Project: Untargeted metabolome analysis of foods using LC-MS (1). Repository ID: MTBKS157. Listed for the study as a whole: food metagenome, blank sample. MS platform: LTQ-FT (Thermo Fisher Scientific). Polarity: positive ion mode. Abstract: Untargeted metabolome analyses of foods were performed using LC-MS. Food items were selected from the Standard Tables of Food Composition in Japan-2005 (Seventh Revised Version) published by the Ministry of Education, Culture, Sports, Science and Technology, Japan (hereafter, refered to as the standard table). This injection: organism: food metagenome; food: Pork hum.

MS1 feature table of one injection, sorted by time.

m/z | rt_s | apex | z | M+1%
860.035 | 6011 | 2.3e4 | 2 | 94
429.318 | 6011 | 2.3e4 | - | -
658.509 | 6011 | 2.2e4 | - | -
816.497 | 6011 | 1.7e4 | - | -
328.273 | 6011 | 1.5e4 | - | -
882.048 | 6011 | 1.4e4 | 2 | 72
763.534 | 6011 | 1.4e4 | - | -
902.087 | 6011 | 1.4e4 | - | -
875.591 | 6014 | 6.1e4 | 1 | 59
813.536 | 6014 | 5.3e4 | 2 | 107
614.483 | 6014 | 3.6e4 | - | -
301.273 | 6014 | 3.3e4 | - | -
901.599 | 6014 | 2.8e4 | - | -
799.035 | 6014 | 2.6e4 | - | -
758.583 | 6014 | 2.4e4 | - | -
426.288 | 6014 | 2.1e4 | - | -
864.578 | 6014 | 1.9e4 | - | -
563.832 | 6014 | 1.8e4 | - | -
1058.569 | 6014 | 1.7e4 | - | -
770.493 | 6014 | 1.7e4 | - | -
887.086 | 6014 | 1.5e4 | - | -
643.291 | 6014 | 1.3e4 | - | -
721.464 | 6017 | 1.8e5 | 1 | 42
796.569 | 6017 | 1.5e5 | 1 | 50
1120.800 | 6017 | 8.0e4 | 1 | 69
403.305 | 6017 | 4.7e4 | - | -
857.562 | 6017 | 4.0e4 | 2 | 84
792.024 | 6017 | 3.9e4 | - | -
507.368 | 6017 | 3.5e4 | 1 | 41
842.552 | 6017 | 2.6e4 | - | -
816.011 | 6017 | 2.3e4 | - | -
394.352 | 6017 | 2.3e4 | - | -
838.028 | 6017 | 2.1e4 | 1 | 51
766.533 | 6017 | 2.0e4 | - | -
613.807 | 6017 | 1.8e4 | - | -
879.567 | 6017 | 1.8e4 | 2 | 139
466.329 | 6017 | 1.7e4 | - | -
755.569 | 6017 | 1.4e4 | - | -
754.467 | 6017 | 1.4e4 | - | -
712.536 | 6020 | 1.7e5 | 1 | 51
665.499 | 6020 | 9.2e4 | 1 | 43
835.547 | 6020 | 5.3e4 | 1 | 61
772.553 | 6020 | 5.1e4 | - | -
777.513 | 6020 | 3.9e4 | - | -
820.549 | 6020 | 3.0e4 | 2 | 86
562.070 | 6020 | 2.7e4 | - | -
764.535 | 6020 | 2.6e4 | - | -
752.528 | 6020 | 2.5e4 | - | -
517.716 | 6020 | 2.4e4 | - | -
753.561 | 6020 | 2.3e4 | - | -
880.578 | 6020 | 1.9e4 | - | -
570.353 | 6020 | 1.9e4 | 1 | 53
845.076 | 6020 | 1.8e4 | - | -
682.531 | 6020 | 1.8e4 | - | -
801.995 | 6020 | 1.8e4 | - | -
1102.794 | 6020 | 1.6e4 | - | -
773.575 | 6020 | 1.5e4 | - | -
638.330 | 6020 | 1.4e4 | - | -
613.688 | 6020 | 1.3e4 | - | -
698.518 | 6024 | 2.3e5 | 1 | 44
649.558 | 6024 | 2.0e5 | 1 | 49
961.842 | 6024 | 1.4e5 | 1 | 73
1045.793 | 6024 | 1.3e5 | - | -
791.525 | 6024 | 1.0e5 | - | -
663.532 | 6024 | 8.1e4 | 1 | 53
750.585 | 6024 | 7.8e4 | - | -
733.504 | 6024 | 6.5e4 | 1 | 48
546.355 | 6024 | 6.1e4 | - | -
719.447 | 6024 | 5.7e4 | 1 | 43
709.521 | 6024 | 5.7e4 | - | -
794.562 | 6024 | 5.6e4 | 1 | 60
570.458 | 6024 | 4.4e4 | - | -
776.522 | 6024 | 3.9e4 | 2 | 56
614.738 | 6024 | 2.9e4 | - | -
1124.104 | 6024 | 2.5e4 | - | -
681.502 | 6024 | 2.5e4 | - | -
440.268 | 6024 | 2.2e4 | - | -
408.279 | 6024 | 2.0e4 | - | -
454.281 | 6024 | 1.7e4 | - | -
805.545 | 6024 | 1.4e4 | - | -
703.477 | 6027 | 1.8e5 | 1 | 40
694.487 | 6027 | 6.3e4 | 1 | 48
843.084 | 6027 | 5.2e4 | - | -
526.431 | 6027 | 4.6e4 | - | -
747.087 | 6027 | 2.6e4 | - | -
519.209 | 6027 | 2.3e4 | - | -
1300.864 | 6027 | 2.2e4 | - | -
815.561 | 6027 | 1.9e4 | - | -
490.330 | 6027 | 1.7e4 | - | -
516.279 | 6027 | 1.4e4 | - | -
786.571 | 6031 | 3.2e4 | - | -
964.822 | 6031 | 2.9e4 | - | -
967.413 | 6031 | 2.2e4 | - | -
751.503 | 6031 | 1.9e4 | - | -
828.548 | 6031 | 1.7e4 | - | -
673.218 | 6031 | 1.6e4 | - | -
773.557 | 6034 | 2.5e4 | - | -
1256.854 | 6034 | 2.0e4 | - | -
460.279 | 6034 | 1.9e4 | - | -
545.381 | 6034 | 1.6e4 | - | -
747.509 | 6037 | 5.4e4 | 1 | 39
770.011 | 6037 | 3.5e4 | - | -
482.408 | 6037 | 3.4e4 | - | -
749.974 | 6037 | 2.6e4 | - | -
612.185 | 6037 | 1.3e4 | - | -
748.000 | 6041 | 4.0e4 | 2 | 54
560.321 | 6041 | 2.1e4 | - | -
725.984 | 6041 | 2.0e4 | - | -
755.007 | 6041 | 1.4e4 | - | -
438.378 | 6044 | 2.1e4 | - | -
1432.953 | 6044 | 2.0e4 | - | -
496.417 | 6044 | 1.5e4 | - | -
716.573 | 6044 | 1.4e4 | - | -
989.600 | 6048 | 2.9e4 | - | -
730.547 | 6048 | 2.3e4 | - | -
1388.932 | 6048 | 2.1e4 | - | -
1168.808 | 6048 | 1.8e4 | - | -
658.518 | 6048 | 1.7e4 | - | -
653.521 | 6048 | 1.5e4 | - | -
556.420 | 6051 | 5.2e4 | - | -
542.406 | 6051 | 4.5e4 | - | -
547.362 | 6053 | 3.6e4 | - | -
747.516 | 6056 | 6.0e4 | 1 | 40
429.321 | 6056 | 6.0e4 | - | -
723.594 | 6056 | 3.0e4 | - | -
750.202 | 6056 | 2.5e4 | - | -
990.621 | 6056 | 2.2e4 | - | -
422.293 | 6056 | 1.9e4 | - | -
787.580 | 6056 | 1.5e4 | - | -
770.591 | 6056 | 1.3e4 | - | -
984.648 | 6060 | 4.4e4 | - | -
1344.885 | 6060 | 3.8e4 | - | -
1300.867 | 6060 | 3.5e4 | - | -
725.482 | 6060 | 3.3e4 | - | -
1256.834 | 6060 | 3.2e4 | 1 | 70
336.325 | 6060 | 2.4e4 | - | -
1345.905 | 6060 | 2.1e4 | - | -
703.976 | 6060 | 1.7e4 | - | -
637.306 | 6063 | 6.6e4 | - | -
768.564 | 6063 | 5.1e4 | - | -
654.331 | 6063 | 4.2e4 | - | -
1168.791 | 6063 | 2.2e4 | - | -
766.542 | 6063 | 1.8e4 | - | -
694.530 | 6067 | 1.8e5 | 1 | 49
627.462 | 6067 | 1.6e5 | 1 | 41
1022.676 | 6067 | 1.1e5 | 1 | 56
752.531 | 6067 | 2.5e4 | - | -
668.489 | 6067 | 2.3e4 | - | -
769.592 | 6067 | 2.2e4 | - | -
679.490 | 6067 | 1.8e4 | - | -
680.511 | 6070 | 1.9e5 | - | -
685.465 | 6070 | 1.7e5 | 1 | 39
710.521 | 6070 | 1.3e5 | 1 | 50
701.462 | 6070 | 1.0e5 | - | -
776.542 | 6070 | 7.8e4 | - | -
792.532 | 6070 | 5.8e4 | - | -
609.452 | 6070 | 4.9e4 | 1 | 31
749.527 | 6070 | 3.2e4 | - | -
778.564 | 6070 | 2.6e4 | - | -
763.543 | 6070 | 2.2e4 | - | -
570.462 | 6070 | 2.0e4 | - | -
696.497 | 6073 | 1.9e5 | 1 | 43
717.431 | 6073 | 3.7e4 | - | -
646.476 | 6073 | 3.2e4 | - | -
1212.810 | 6073 | 3.0e4 | - | -
793.555 | 6073 | 2.7e4 | - | -
526.435 | 6073 | 2.0e4 | - | -
761.517 | 6073 | 1.9e4 | - | -
786.569 | 6073 | 1.6e4 | - | -
1124.753 | 6073 | 1.6e4 | - | -
592.548 | 6076 | 8.6e4 | 1 | 42
796.563 | 6076 | 2.6e4 | 1 | 57
636.555 | 6076 | 2.2e4 | - | -
836.567 | 6079 | 2.9e4 | - | -
458.278 | 6079 | 1.4e4 | - | -
398.326 | 6082 | 1.9e5 | 1 | 27
985.643 | 6082 | 2.2e4 | - | -
757.556 | 6082 | 1.6e4 | - | -
357.300 | 6084 | 1.5e5 | 1 | 20
583.382 | 6084 | 3.8e4 | - | -
728.525 | 6084 | 3.1e4 | - | -
1120.605 | 6084 | 2.7e4 | - | -
578.426 | 6084 | 2.4e4 | - | -
677.016 | 6084 | 2.3e4 | - | -
631.498 | 6084 | 2.1e4 | - | -
847.063 | 6084 | 1.7e4 | - | -
807.591 | 6084 | 1.3e4 | - | -
669.580 | 6086 | 7.2e4 | 1 | 43
759.502 | 6086 | 6.8e4 | 1 | 55
470.358 | 6086 | 6.3e4 | - | -
755.548 | 6086 | 5.9e4 | - | -
374.327 | 6086 | 5.1e4 | - | -
651.576 | 6086 | 4.3e4 | - | -
981.878 | 6086 | 3.6e4 | - | -
379.282 | 6086 | 3.3e4 | - | -
339.289 | 6086 | 3.1e4 | - | -
287.258 | 6086 | 3.1e4 | - | -
748.632 | 6086 | 2.5e4 | - | -
482.411 | 6086 | 2.1e4 | - | -
427.354 | 6086 | 2.1e4 | - | -
